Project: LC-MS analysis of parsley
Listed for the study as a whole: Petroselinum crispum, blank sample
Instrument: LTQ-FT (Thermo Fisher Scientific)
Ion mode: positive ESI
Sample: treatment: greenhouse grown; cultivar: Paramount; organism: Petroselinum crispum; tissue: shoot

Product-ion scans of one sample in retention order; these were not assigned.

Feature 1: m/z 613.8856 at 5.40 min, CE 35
# m/z | intensity
355.188 | 0.243
358.154 | 0.431
464.288 | 0.488
481.859 | 0.370
528.757 | 0.613
549.576 | 0.332
559.303 | 0.207
565.808 | 0.288
568.487 | 0.731
597.401 | 1.000

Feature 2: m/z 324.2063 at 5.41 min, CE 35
# m/z | intensity
268.135 | 0.520
269.144 | 1.000
306.928 | 0.047

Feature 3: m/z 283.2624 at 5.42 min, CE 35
# m/z | intensity
94.988 | 0.130
109.136 | 0.178
121.034 | 0.142
135.106 | 0.146
236.949 | 0.651
241.305 | 0.118
242.069 | 0.245
247.230 | 0.313
254.939 | 0.140
265.138 | 1.000

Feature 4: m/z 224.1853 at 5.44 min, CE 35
# m/z | intensity
177.985 | 0.060
182.876 | 1.000
200.801 | 0.041
206.105 | 0.107
207.106 | 0.599
208.031 | 0.060

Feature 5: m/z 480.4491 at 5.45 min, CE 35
# m/z | intensity
225.991 | 0.144
345.688 | 0.256
350.157 | 0.241
409.927 | 0.263
420.906 | 0.440
433.810 | 0.184
440.033 | 0.407
444.807 | 0.166
465.510 | 1.000
471.279 | 0.180

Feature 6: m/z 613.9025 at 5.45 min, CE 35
# m/z | intensity
356.144 | 1.000
356.985 | 0.163
407.351 | 0.219
536.773 | 0.447
551.384 | 0.554
567.986 | 0.403
569.512 | 0.656
572.116 | 0.294
577.907 | 0.320
601.643 | 0.242

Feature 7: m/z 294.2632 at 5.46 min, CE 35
# m/z | intensity
249.146 | 1.000
252.985 | 0.122
275.981 | 0.090

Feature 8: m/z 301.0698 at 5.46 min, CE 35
# m/z | intensity
255.103 | 0.051
260.002 | 0.044
283.010 | 0.043
286.018 | 1.000
287.095 | 0.112

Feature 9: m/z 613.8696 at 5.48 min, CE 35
# m/z | intensity
355.377 | 0.242
357.161 | 1.000
359.105 | 0.486
569.958 | 0.385
573.181 | 0.577

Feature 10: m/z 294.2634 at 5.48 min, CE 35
# m/z | intensity
248.983 | 1.000
252.948 | 0.061
275.925 | 0.091

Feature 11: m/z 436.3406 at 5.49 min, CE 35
# m/z | intensity
150.072 | 0.052
279.242 | 0.050
377.927 | 0.070
391.351 | 0.418
392.066 | 1.000
396.099 | 0.044
419.245 | 0.072

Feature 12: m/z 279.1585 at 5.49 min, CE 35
# m/z | intensity
148.990 | 0.277
167.058 | 0.132
204.813 | 1.000
219.129 | 0.073
221.069 | 0.067
232.837 | 0.169
235.066 | 0.090
243.297 | 0.077
251.008 | 0.068
261.075 | 0.372

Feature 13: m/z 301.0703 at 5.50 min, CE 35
# m/z | intensity
283.028 | 0.051
286.072 | 1.000
287.112 | 0.052

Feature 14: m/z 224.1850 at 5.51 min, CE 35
# m/z | intensity
178.038 | 0.047
182.914 | 1.000
200.830 | 0.056
206.093 | 0.094
207.075 | 0.636
208.040 | 0.077

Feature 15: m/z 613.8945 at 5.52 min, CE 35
# m/z | intensity
267.085 | 0.325
325.044 | 0.392
358.053 | 1.000
436.221 | 0.232
514.794 | 0.331
554.524 | 0.360
572.729 | 0.432
585.902 | 0.267
595.984 | 0.335
605.760 | 0.751

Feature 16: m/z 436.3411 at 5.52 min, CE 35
# m/z | intensity
390.916 | 0.109
391.940 | 1.000
396.012 | 0.135
406.974 | 0.052
418.942 | 0.159

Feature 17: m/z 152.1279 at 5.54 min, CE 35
# m/z | intensity
96.007 | 0.152
111.026 | 0.100
120.043 | 0.140
124.143 | 0.121
133.955 | 0.701
134.939 | 1.000

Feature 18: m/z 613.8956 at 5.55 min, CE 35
# m/z | intensity
267.023 | 0.529
356.288 | 1.000
357.130 | 0.408
359.245 | 0.530
477.185 | 0.602
595.830 | 0.570
597.228 | 0.619

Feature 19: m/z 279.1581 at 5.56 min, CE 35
# m/z | intensity
149.006 | 0.283
167.083 | 0.126
203.108 | 0.076
204.237 | 0.101
204.855 | 1.000
220.998 | 0.100
233.000 | 0.124
238.053 | 0.082
251.002 | 0.068
260.985 | 0.481

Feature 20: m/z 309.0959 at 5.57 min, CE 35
# m/z | intensity
126.957 | 1.000
144.998 | 0.150
146.996 | 0.189
164.920 | 0.185
199.128 | 0.126
203.104 | 0.144
231.065 | 0.138
244.911 | 0.180
267.891 | 0.131
291.014 | 0.184

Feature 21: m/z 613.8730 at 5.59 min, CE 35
# m/z | intensity
340.885 | 0.371
356.091 | 0.541
358.141 | 0.538
429.131 | 0.502
484.142 | 0.926
554.980 | 0.440
568.217 | 0.776
571.038 | 0.925
595.051 | 1.000

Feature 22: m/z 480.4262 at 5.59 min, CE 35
# m/z | intensity
328.034 | 0.176
349.377 | 0.322
390.253 | 0.206
433.897 | 1.000
435.371 | 0.384
438.717 | 0.435
439.784 | 0.485
446.849 | 0.298
457.354 | 0.458
462.923 | 0.357

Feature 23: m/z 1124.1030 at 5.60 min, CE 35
# m/z | intensity
778.341 | 0.474
892.048 | 0.852
991.888 | 0.502
992.694 | 0.412
1077.144 | 0.330
1092.639 | 1.000

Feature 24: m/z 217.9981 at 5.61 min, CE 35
# m/z | intensity
110.984 | 0.089
171.929 | 0.351
173.079 | 0.155
173.995 | 0.128
176.823 | 0.679
190.016 | 0.164
199.805 | 1.000
200.850 | 0.104
201.980 | 0.169
203.059 | 0.101

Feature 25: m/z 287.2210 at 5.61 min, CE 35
# m/z | intensity
177.072 | 0.274
200.106 | 0.226
203.076 | 0.331
204.128 | 0.388
213.974 | 0.171
242.099 | 0.556
243.044 | 0.389
246.916 | 1.000
270.274 | 0.940
271.206 | 0.510

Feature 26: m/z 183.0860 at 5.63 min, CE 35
# m/z | intensity
128.926 | 0.050
141.843 | 1.000
146.958 | 0.294
164.989 | 0.478

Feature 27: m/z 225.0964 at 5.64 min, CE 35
# m/z | intensity
104.943 | 0.106
147.019 | 0.178
178.981 | 0.158
182.883 | 0.150
184.003 | 0.721
189.006 | 0.161
201.819 | 0.115
207.006 | 1.000
208.077 | 0.206
209.004 | 0.204

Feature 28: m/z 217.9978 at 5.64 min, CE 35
# m/z | intensity
154.937 | 0.084
172.016 | 0.454
173.915 | 0.131
176.886 | 0.958
187.935 | 0.077
190.059 | 0.164
200.012 | 1.000
201.030 | 0.138
201.998 | 0.149
203.175 | 0.122

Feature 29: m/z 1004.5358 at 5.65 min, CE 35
# m/z | intensity
868.592 | 1.000

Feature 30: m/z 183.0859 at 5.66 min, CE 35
# m/z | intensity
129.018 | 0.047
141.860 | 1.000
147.075 | 0.240
164.962 | 0.392

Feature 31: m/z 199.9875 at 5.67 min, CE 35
# m/z | intensity
158.882 | 1.000

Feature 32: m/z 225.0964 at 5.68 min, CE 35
# m/z | intensity
105.009 | 0.115
147.126 | 0.078
165.021 | 0.077
179.020 | 0.116
183.066 | 0.172
183.936 | 0.753
189.118 | 0.252
206.956 | 1.000
208.140 | 0.271
209.082 | 0.075

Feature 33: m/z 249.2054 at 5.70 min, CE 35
# m/z | intensity
100.942 | 0.044
114.870 | 0.381
116.954 | 0.123
173.109 | 1.000
174.882 | 0.093
203.003 | 0.050
230.925 | 0.170

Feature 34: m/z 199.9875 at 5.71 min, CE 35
# m/z | intensity
158.952 | 1.000

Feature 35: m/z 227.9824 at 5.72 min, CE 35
# m/z | intensity
186.968 | 1.000

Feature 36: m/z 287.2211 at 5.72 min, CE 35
# m/z | intensity
174.994 | 0.135
203.123 | 1.000
213.163 | 0.084
222.897 | 0.153
225.030 | 0.193
228.057 | 0.122
241.137 | 0.154
245.932 | 0.426
259.059 | 0.087
269.118 | 0.283

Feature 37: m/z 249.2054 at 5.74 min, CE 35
# m/z | intensity
100.927 | 0.073
114.983 | 0.311
117.018 | 0.167
173.028 | 1.000
175.080 | 0.065
203.126 | 0.044
231.049 | 0.182

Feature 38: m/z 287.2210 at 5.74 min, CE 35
# m/z | intensity
124.949 | 0.308
155.837 | 0.102
203.065 | 1.000
223.098 | 0.193
226.956 | 0.096
230.906 | 0.086
241.006 | 0.327
243.193 | 0.088
245.892 | 0.451
268.986 | 0.601

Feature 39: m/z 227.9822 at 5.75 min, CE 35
# m/z | intensity
186.829 | 1.000
210.114 | 0.068

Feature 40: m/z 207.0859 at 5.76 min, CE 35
# m/z | intensity
89.015 | 0.200
110.929 | 0.052
128.949 | 0.200
133.029 | 0.580
145.025 | 0.370
146.959 | 0.187
151.102 | 1.000
161.017 | 0.068
179.036 | 0.060
189.002 | 0.753

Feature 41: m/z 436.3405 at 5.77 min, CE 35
# m/z | intensity
390.376 | 0.130
391.052 | 1.000

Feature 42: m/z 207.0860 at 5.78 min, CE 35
# m/z | intensity
88.930 | 0.212
128.999 | 0.145
132.923 | 0.469
145.011 | 0.333
146.876 | 0.148
150.954 | 1.000
161.011 | 0.062
165.103 | 0.043
175.937 | 0.046
188.959 | 0.763

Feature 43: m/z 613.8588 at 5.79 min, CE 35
# m/z | intensity
269.092 | 0.485
282.975 | 0.345
355.086 | 0.560
357.287 | 1.000
541.683 | 0.483
567.550 | 0.218
568.340 | 0.345
581.632 | 0.435
591.381 | 0.538
595.774 | 0.598

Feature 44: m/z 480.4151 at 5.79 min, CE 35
# m/z | intensity
306.092 | 0.395
349.938 | 0.492
368.382 | 0.305
375.726 | 0.283
382.827 | 0.375
393.150 | 0.679
408.118 | 0.143
420.908 | 0.469
445.172 | 1.000
462.135 | 0.282

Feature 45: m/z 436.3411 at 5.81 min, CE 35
# m/z | intensity
148.891 | 0.051
390.986 | 1.000

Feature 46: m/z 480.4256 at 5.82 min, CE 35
# m/z | intensity
375.021 | 0.167
410.140 | 0.235
419.887 | 0.216
427.012 | 0.273
433.799 | 0.751
434.871 | 0.217
439.164 | 0.385
453.122 | 0.334
459.684 | 0.224
462.556 | 1.000

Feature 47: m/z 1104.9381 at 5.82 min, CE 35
# m/z | intensity
1059.012 | 1.000

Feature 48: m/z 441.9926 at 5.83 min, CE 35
# m/z | intensity
177.047 | 1.000
251.057 | 0.597
268.787 | 0.345
356.222 | 0.392
362.336 | 0.388
377.692 | 0.525
385.988 | 0.574
396.073 | 0.437
398.912 | 0.575
425.006 | 0.590

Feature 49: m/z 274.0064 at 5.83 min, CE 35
# m/z | intensity
142.125 | 0.124
159.895 | 0.131
187.126 | 0.219
212.971 | 0.180
227.927 | 0.541
232.986 | 0.359
238.079 | 0.186
245.871 | 0.261
255.211 | 0.247
256.018 | 1.000

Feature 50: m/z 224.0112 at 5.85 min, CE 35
# m/z | intensity
178.093 | 0.047
182.894 | 1.000
206.000 | 0.078
207.139 | 0.283
208.089 | 0.055

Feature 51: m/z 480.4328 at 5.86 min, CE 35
# m/z | intensity
237.777 | 0.528
310.239 | 1.000
318.954 | 0.938
323.202 | 0.738
326.909 | 0.488
349.879 | 0.662
367.995 | 0.575
421.820 | 0.511
433.904 | 0.340
462.472 | 0.313

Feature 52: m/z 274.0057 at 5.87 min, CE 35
# m/z | intensity
220.124 | 0.197
228.155 | 1.000
229.998 | 0.426
230.983 | 0.198
245.179 | 0.232
246.211 | 0.427
252.846 | 0.357
256.082 | 0.693
256.985 | 0.283
258.844 | 0.222

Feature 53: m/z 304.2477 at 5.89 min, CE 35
# m/z | intensity
198.971 | 0.091
203.130 | 0.065
219.026 | 0.071
258.908 | 0.229
262.270 | 0.107
262.971 | 1.000
263.970 | 0.224
286.220 | 0.879
286.967 | 0.541
289.926 | 0.075

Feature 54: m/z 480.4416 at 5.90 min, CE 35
# m/z | intensity
318.858 | 0.224
418.105 | 0.144
428.300 | 0.242
433.433 | 0.685
439.832 | 0.145
452.028 | 0.190
458.044 | 0.803
462.452 | 1.000
463.352 | 0.608
465.804 | 0.135

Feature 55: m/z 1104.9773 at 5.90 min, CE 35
# m/z | intensity
790.239 | 0.109
979.110 | 0.178
1061.860 | 1.000

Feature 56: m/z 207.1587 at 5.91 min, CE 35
# m/z | intensity
88.981 | 0.212
110.921 | 0.062
128.940 | 0.163
132.999 | 0.505
144.993 | 0.334
146.937 | 0.142
151.046 | 1.000
165.118 | 0.040
179.047 | 0.072
189.079 | 0.673

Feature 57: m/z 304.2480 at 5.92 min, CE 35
# m/z | intensity
198.887 | 0.048
203.081 | 0.059
258.244 | 0.059
258.918 | 0.214
260.218 | 0.088
262.814 | 1.000
263.870 | 0.150
280.946 | 0.148
285.908 | 0.320
286.868 | 0.618

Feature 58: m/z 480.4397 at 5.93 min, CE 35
# m/z | intensity
193.148 | 0.477
237.214 | 0.476
314.921 | 0.228
335.229 | 0.337
374.356 | 0.444
382.042 | 1.000
435.254 | 0.642
439.151 | 0.406
456.331 | 0.559
463.820 | 0.841

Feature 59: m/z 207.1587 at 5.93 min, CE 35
# m/z | intensity
88.981 | 0.166
128.831 | 0.159
132.974 | 0.461
145.080 | 0.307
146.846 | 0.110
151.064 | 1.000
179.111 | 0.048
189.025 | 0.571

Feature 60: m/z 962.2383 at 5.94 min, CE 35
# m/z | intensity
943.521 | 1.000

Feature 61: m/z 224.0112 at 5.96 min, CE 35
# m/z | intensity
177.808 | 0.070
182.913 | 1.000
200.833 | 0.081
206.079 | 0.055
207.044 | 0.331
208.024 | 0.080

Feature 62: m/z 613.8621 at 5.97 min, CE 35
# m/z | intensity
270.105 | 0.473
354.956 | 0.494
373.066 | 0.229
454.301 | 0.711
525.393 | 0.250
534.559 | 0.575
538.128 | 0.494
547.128 | 0.910
572.873 | 0.384
595.388 | 1.000

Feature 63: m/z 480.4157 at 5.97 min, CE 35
# m/z | intensity
271.904 | 0.213
349.803 | 0.196
381.957 | 0.750
392.185 | 0.181
420.929 | 0.291
433.907 | 1.000
456.368 | 0.197
459.772 | 0.243
462.869 | 0.438
470.426 | 0.498

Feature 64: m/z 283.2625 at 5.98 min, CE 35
# m/z | intensity
94.970 | 0.227
108.886 | 0.187
121.053 | 0.121
123.112 | 0.104
134.950 | 0.148
149.093 | 0.146
237.049 | 0.585
247.299 | 0.454
265.187 | 1.000
267.049 | 0.111

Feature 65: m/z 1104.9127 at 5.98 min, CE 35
# m/z | intensity
1025.005 | 0.994
1059.365 | 0.488
1086.371 | 1.000

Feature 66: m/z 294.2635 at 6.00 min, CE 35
# m/z | intensity
249.025 | 1.000

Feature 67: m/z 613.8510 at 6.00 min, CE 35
# m/z | intensity
356.918 | 0.521
359.149 | 0.684
494.103 | 1.000
533.791 | 0.920
543.803 | 0.434
552.735 | 0.595
567.761 | 0.252
578.556 | 0.495
599.145 | 0.288
607.027 | 0.968

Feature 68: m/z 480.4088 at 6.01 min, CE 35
# m/z | intensity
174.826 | 0.107
239.185 | 0.259
310.207 | 0.085
319.042 | 0.450
408.880 | 0.105
433.798 | 1.000
434.994 | 0.332
437.290 | 0.528
439.236 | 0.302
457.538 | 0.441

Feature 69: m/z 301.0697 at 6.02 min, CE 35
# m/z | intensity
255.047 | 0.042
286.073 | 1.000
287.159 | 0.072

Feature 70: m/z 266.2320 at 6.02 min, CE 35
# m/z | intensity
109.043 | 0.152
123.054 | 0.161
169.018 | 0.141
208.867 | 0.163
225.852 | 0.321
231.133 | 0.196
239.043 | 0.171
249.153 | 1.000
250.047 | 0.247
251.041 | 0.229

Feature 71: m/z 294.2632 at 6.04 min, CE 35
# m/z | intensity
173.014 | 0.041
249.155 | 1.000
252.897 | 0.059
275.988 | 0.046

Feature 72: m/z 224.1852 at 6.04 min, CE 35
# m/z | intensity
177.998 | 0.061
182.929 | 1.000
206.135 | 0.064
207.153 | 0.667
208.112 | 0.069

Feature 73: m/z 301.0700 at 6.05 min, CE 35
# m/z | intensity
286.081 | 1.000
287.201 | 0.078

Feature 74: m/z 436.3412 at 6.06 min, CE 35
# m/z | intensity
148.887 | 0.056
300.951 | 0.042
358.891 | 0.043
373.843 | 0.048
378.090 | 0.083
391.393 | 0.573
392.123 | 1.000
395.921 | 0.166
419.365 | 0.091
425.753 | 0.080

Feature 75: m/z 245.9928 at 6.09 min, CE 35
# m/z | intensity
83.926 | 0.061
173.959 | 0.057
186.953 | 0.082
189.055 | 0.115
200.117 | 0.149
202.982 | 0.273
204.848 | 1.000
218.113 | 0.067
228.041 | 0.523
229.028 | 0.174

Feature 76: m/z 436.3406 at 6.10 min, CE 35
# m/z | intensity
391.364 | 0.434
392.073 | 1.000
414.450 | 0.052
416.348 | 0.138
419.226 | 0.172
419.843 | 0.048

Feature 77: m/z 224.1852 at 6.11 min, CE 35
# m/z | intensity
178.002 | 0.044
182.861 | 1.000
200.821 | 0.058
206.157 | 0.094
207.049 | 0.584
207.996 | 0.068

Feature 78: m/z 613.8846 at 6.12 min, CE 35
# m/z | intensity
358.319 | 0.548
359.218 | 0.467
522.278 | 0.327
567.732 | 0.550
571.991 | 0.247
577.590 | 0.216
590.236 | 0.496
596.093 | 0.624
597.258 | 0.416
599.715 | 1.000

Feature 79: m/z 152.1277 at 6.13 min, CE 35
# m/z | intensity
80.112 | 0.078
81.953 | 0.234
97.046 | 0.078
106.014 | 0.237
107.907 | 0.349
109.092 | 0.236
110.036 | 0.203
111.001 | 0.255
123.959 | 0.495
135.018 | 1.000

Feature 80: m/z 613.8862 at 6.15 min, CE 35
# m/z | intensity
282.271 | 0.645
299.094 | 0.378
356.947 | 0.522
372.186 | 0.397
484.135 | 1.000
569.882 | 0.228
572.422 | 0.379
590.818 | 0.677
595.557 | 0.595

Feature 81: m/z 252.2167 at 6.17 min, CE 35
# m/z | intensity
151.075 | 0.069
207.157 | 1.000
208.097 | 0.059
210.888 | 0.271
234.050 | 0.323
235.154 | 0.077

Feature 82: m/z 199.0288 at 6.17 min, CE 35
# m/z | intensity
68.980 | 0.447
80.947 | 0.337
82.933 | 1.000
92.988 | 0.406
95.067 | 0.353
97.019 | 0.920
107.087 | 0.415
110.973 | 0.535
120.959 | 0.489
157.980 | 0.467

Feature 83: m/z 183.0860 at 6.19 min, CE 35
# m/z | intensity
141.935 | 1.000
146.915 | 0.187
165.043 | 0.333

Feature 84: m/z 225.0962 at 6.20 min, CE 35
# m/z | intensity
104.996 | 0.127
146.957 | 0.222
179.019 | 0.120
183.048 | 0.284
184.035 | 0.711
188.976 | 0.181
197.008 | 0.150
207.023 | 1.000
208.169 | 0.299
209.126 | 0.151

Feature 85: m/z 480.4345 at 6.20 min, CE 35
# m/z | intensity
300.236 | 0.161
335.978 | 0.211
368.168 | 0.279
390.172 | 0.223
394.114 | 0.193
403.393 | 0.294
434.170 | 1.000
439.100 | 0.431
462.182 | 0.378
463.134 | 0.211

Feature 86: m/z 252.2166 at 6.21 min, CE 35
# m/z | intensity
90.125 | 0.047
151.103 | 0.077
174.077 | 0.041
192.055 | 0.090
207.069 | 1.000
210.855 | 0.502
224.131 | 0.075
228.995 | 0.081
234.132 | 0.371
235.120 | 0.064

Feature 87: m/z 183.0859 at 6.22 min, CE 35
# m/z | intensity
141.879 | 1.000
146.952 | 0.198
164.962 | 0.336

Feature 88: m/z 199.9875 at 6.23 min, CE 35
# m/z | intensity
158.843 | 1.000
181.986 | 0.041

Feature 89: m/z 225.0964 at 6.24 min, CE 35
# m/z | intensity
104.993 | 0.081
146.992 | 0.077
179.016 | 0.158
182.898 | 0.135
183.987 | 0.746
189.111 | 0.156
197.040 | 0.142
206.953 | 1.000
208.124 | 0.171
209.134 | 0.142

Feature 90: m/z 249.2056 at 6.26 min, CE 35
# m/z | intensity
114.873 | 0.314
116.946 | 0.144
172.982 | 1.000
175.068 | 0.048
230.990 | 0.151

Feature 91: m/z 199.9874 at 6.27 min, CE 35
# m/z | intensity
158.868 | 1.000
182.068 | 0.050

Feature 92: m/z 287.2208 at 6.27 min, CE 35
# m/z | intensity
174.804 | 0.204
203.099 | 1.000
207.089 | 0.140
208.798 | 0.146
222.921 | 0.211
224.993 | 0.634
240.972 | 0.377
242.124 | 0.214
245.811 | 0.500
269.287 | 0.949

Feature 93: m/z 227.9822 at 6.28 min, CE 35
# m/z | intensity
186.882 | 1.000
210.040 | 0.040

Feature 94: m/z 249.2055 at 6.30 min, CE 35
# m/z | intensity
100.885 | 0.059
114.844 | 0.326
173.073 | 1.000
174.935 | 0.064
203.009 | 0.042
231.026 | 0.153

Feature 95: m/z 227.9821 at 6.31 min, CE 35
# m/z | intensity
186.964 | 1.000
209.099 | 0.040
210.090 | 0.047

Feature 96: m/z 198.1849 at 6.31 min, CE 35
# m/z | intensity
68.979 | 0.493
80.969 | 0.549
82.924 | 0.896
92.988 | 0.458
94.927 | 0.614
97.015 | 1.000
106.964 | 0.801
110.954 | 0.430
121.088 | 0.671
180.078 | 0.411

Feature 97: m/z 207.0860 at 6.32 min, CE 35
# m/z | intensity
89.002 | 0.219
128.898 | 0.152
133.057 | 0.474
144.994 | 0.280
146.962 | 0.110
151.039 | 1.000
160.987 | 0.055
165.934 | 0.044
179.065 | 0.042
189.050 | 0.631

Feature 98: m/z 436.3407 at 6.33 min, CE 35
# m/z | intensity
148.976 | 0.040
390.930 | 1.000

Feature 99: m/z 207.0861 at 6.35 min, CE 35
# m/z | intensity
88.987 | 0.220
110.920 | 0.060
128.895 | 0.155
132.987 | 0.496
145.052 | 0.279
146.937 | 0.111
150.958 | 1.000
176.157 | 0.055
179.077 | 0.052
188.970 | 0.614

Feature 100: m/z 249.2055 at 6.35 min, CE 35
# m/z | intensity
114.974 | 0.199
115.930 | 0.261
172.953 | 0.386
174.099 | 0.881
175.212 | 0.152
204.006 | 0.318
208.241 | 0.087
208.982 | 1.000
222.095 | 0.097
231.997 | 0.418

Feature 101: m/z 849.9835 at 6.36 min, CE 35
# m/z | intensity
620.235 | 1.000
791.409 | 0.957
822.247 | 0.854

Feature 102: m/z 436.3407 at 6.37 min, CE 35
# m/z | intensity
391.045 | 1.000

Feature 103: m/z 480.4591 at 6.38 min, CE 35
# m/z | intensity
216.241 | 0.279
283.316 | 0.358
351.793 | 0.205
355.719 | 0.221
398.834 | 0.227
408.782 | 0.206
439.118 | 1.000
462.232 | 0.463
463.049 | 0.264
467.694 | 0.548

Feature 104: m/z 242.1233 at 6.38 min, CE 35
# m/z | intensity
146.015 | 0.079
152.146 | 0.128
181.993 | 0.422
195.806 | 0.136
197.979 | 0.097
200.228 | 0.596
201.025 | 1.000
214.153 | 0.173
224.120 | 0.479
224.880 | 0.214

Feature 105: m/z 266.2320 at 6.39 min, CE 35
# m/z | intensity
96.887 | 0.143
123.113 | 0.180
208.990 | 0.180
225.991 | 0.332
231.038 | 0.186
239.179 | 0.123
249.098 | 1.000
250.131 | 0.389
251.047 | 0.199
251.964 | 0.126

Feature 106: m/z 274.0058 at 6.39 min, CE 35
# m/z | intensity
109.061 | 0.184
151.022 | 0.144
185.156 | 0.154
227.875 | 0.483
230.147 | 0.188
232.894 | 0.663
246.116 | 0.241
255.068 | 0.178
256.037 | 1.000
256.943 | 0.290

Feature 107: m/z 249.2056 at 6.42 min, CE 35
# m/z | intensity
114.982 | 0.171
116.000 | 0.149
135.965 | 0.257
173.100 | 0.625
174.010 | 0.938
204.050 | 0.298
208.961 | 1.000
226.895 | 0.153
232.227 | 0.365
232.983 | 0.111

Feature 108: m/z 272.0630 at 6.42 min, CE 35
# m/z | intensity
153.076 | 1.000
204.131 | 0.735
212.204 | 0.423
228.066 | 0.287
229.204 | 0.377
230.998 | 0.873
251.232 | 0.425
253.169 | 0.341
254.163 | 0.987
255.194 | 0.306

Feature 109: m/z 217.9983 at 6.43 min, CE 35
# m/z | intensity
147.081 | 0.119
172.033 | 0.447
173.029 | 0.073
173.938 | 0.169
176.941 | 0.902
190.105 | 0.197
199.906 | 1.000
200.929 | 0.121
201.967 | 0.250
203.046 | 0.125

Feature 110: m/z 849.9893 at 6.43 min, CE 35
# m/z | intensity
751.719 | 0.325
805.566 | 0.613
839.853 | 1.000

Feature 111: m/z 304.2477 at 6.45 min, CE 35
# m/z | intensity
199.170 | 0.112
241.092 | 0.078
243.939 | 0.076
257.971 | 0.092
258.988 | 0.224
262.942 | 1.000
264.018 | 0.252
280.735 | 0.191
286.132 | 0.410
286.819 | 0.583

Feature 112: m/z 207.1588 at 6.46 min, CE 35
# m/z | intensity
88.971 | 0.160
111.048 | 0.056
128.906 | 0.117
133.069 | 0.563
144.985 | 0.302
146.955 | 0.109
151.052 | 1.000
160.986 | 0.052
189.062 | 0.612

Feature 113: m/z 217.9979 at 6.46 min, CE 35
# m/z | intensity
147.038 | 0.046
147.860 | 0.051
171.875 | 0.346
173.901 | 0.074
176.944 | 0.655
190.042 | 0.114
199.979 | 1.000
201.021 | 0.121
202.092 | 0.219
202.982 | 0.065

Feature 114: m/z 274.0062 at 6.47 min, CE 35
# m/z | intensity
120.918 | 0.226
152.969 | 0.271
214.777 | 0.209
228.061 | 0.812
233.046 | 1.000
246.124 | 0.385
255.170 | 0.301
256.085 | 0.598
258.324 | 0.241
274.009 | 0.162

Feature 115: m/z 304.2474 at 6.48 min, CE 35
# m/z | intensity
199.092 | 0.095
241.224 | 0.099
257.777 | 0.104
258.807 | 0.142
262.944 | 1.000
263.867 | 0.489
268.335 | 0.106
280.704 | 0.245
286.122 | 0.799
286.980 | 0.860

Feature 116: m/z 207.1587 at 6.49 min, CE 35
# m/z | intensity
88.955 | 0.221
128.921 | 0.141
133.076 | 0.481
145.021 | 0.299
146.937 | 0.115
151.092 | 1.000
189.051 | 0.585

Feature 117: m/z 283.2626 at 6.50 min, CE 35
# m/z | intensity
109.048 | 0.155
120.954 | 0.106
135.044 | 0.140
149.162 | 0.161
165.067 | 0.104
237.047 | 0.481
242.052 | 0.109
247.258 | 0.305
265.184 | 1.000
267.048 | 0.105

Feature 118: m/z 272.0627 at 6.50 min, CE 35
# m/z | intensity
153.057 | 0.355
202.917 | 0.203
225.857 | 0.355
228.000 | 0.237
230.234 | 0.293
231.050 | 0.590
236.152 | 0.264
244.102 | 0.167
254.105 | 1.000
255.030 | 0.348
